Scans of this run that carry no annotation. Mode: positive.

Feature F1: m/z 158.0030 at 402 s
55.9352,2.3  78.9976,10.6  97.0081,42.1
106.9923,24.9  112.0760,2.2  112.1124,4.8
120.0237,4.2  125.0027,100.0  130.0079,5.0
148.0184,12.1

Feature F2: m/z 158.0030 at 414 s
55.9353,2.8  78.9976,9.9  97.0081,38.5
106.9923,24.6  112.1124,4.2  120.0236,4.1
125.0027,100.0  130.0080,4.5  130.0653,2.2
148.0184,13.4

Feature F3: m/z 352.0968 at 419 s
72.0814,3.1  137.0959,9.5  163.0745,3.4
177.0908,2.5  199.0906,5.3  225.0699,32.2
243.0804,29.6  267.0802,5.9  269.0596,100.0
285.0906,11.4  287.0704,51.3  311.0701,38.7
329.0805,88.6  352.0968,13.1

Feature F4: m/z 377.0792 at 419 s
51.9408,42.1  70.9586,13.5  72.9378,13.7
90.9481,9.4  206.9746,9.9  209.0257,40.3
227.0363,8.4  251.0359,9.7  253.0154,71.3
269.0461,18.1  292.0654,20.6  310.0740,8.0
336.0526,100.0  354.0391,62.3

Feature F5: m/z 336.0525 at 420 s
56.9429,10.1  70.9585,19.4  72.9378,24.0
88.9688,12.3  90.9482,13.8  209.0258,52.8
227.0358,14.2  251.0363,10.5  253.0153,100.0
269.0464,35.1  292.0627,35.5  310.0732,16.8
313.0361,19.8  336.0523,36.7

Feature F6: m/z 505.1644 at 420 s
137.0959,6.2  177.0907,6.0  215.0863,10.3
239.0849,5.3  241.0650,7.0  259.0742,16.2
375.1729,7.2  399.1744,8.6  417.1852,37.5
419.1640,4.5  443.1640,52.3  461.1763,9.0
487.1534,50.2  505.1646,100.0

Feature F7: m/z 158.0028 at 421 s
55.9352,2.1  78.9976,12.5  97.0080,41.9
106.9923,27.0  112.0762,2.4  112.1124,4.9
120.0238,4.6  125.0027,100.0  130.0082,4.5
130.0652,2.4  148.0183,12.6

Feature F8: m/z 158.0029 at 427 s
55.9351,2.1  78.9976,11.2  97.0080,42.0
106.9922,25.4  112.0759,2.6  112.1124,4.7
120.0237,4.4  125.0026,100.0  130.0079,4.3
130.0654,2.4  148.0184,13.9

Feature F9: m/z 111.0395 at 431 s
55.0551,2.7  68.0502,4.1  72.9378,2.3
77.9995,4.0  78.9997,4.3  82.0531,2.1
83.0610,6.8  87.0046,48.3  88.0048,100.0
96.0097,4.7  97.0100,80.4  99.0141,11.0
100.0121,3.5  106.0151,5.7

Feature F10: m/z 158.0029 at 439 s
55.9351,2.3  78.9976,10.2  97.0080,43.3
106.9922,24.8  112.0761,2.1  112.1124,4.0
120.0238,4.7  125.0026,100.0  130.0079,5.3
148.0184,13.0  158.0033,2.4

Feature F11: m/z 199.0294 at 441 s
55.9352,5.4  74.0970,18.5  78.9976,8.4
97.0080,19.6  100.0761,4.8  106.9922,36.6
125.0026,100.0  128.9508,6.3  130.0079,5.1
146.9611,6.3  148.0184,10.0  158.0027,40.8
158.9613,3.0  176.0133,35.9

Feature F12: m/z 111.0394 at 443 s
68.0501,2.4  72.9377,3.5  77.9991,3.0
78.9992,6.3  83.0609,5.9  87.0046,51.5
88.0047,100.0  89.0021,2.8  96.0099,8.4
97.0099,91.7  99.0139,15.4  100.0119,4.3
106.0151,9.2

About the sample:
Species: Homo sapiens
Study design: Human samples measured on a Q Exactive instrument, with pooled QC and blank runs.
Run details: method: Q Exactive
Title: data grenoble-08-06-2020-blabla
Repository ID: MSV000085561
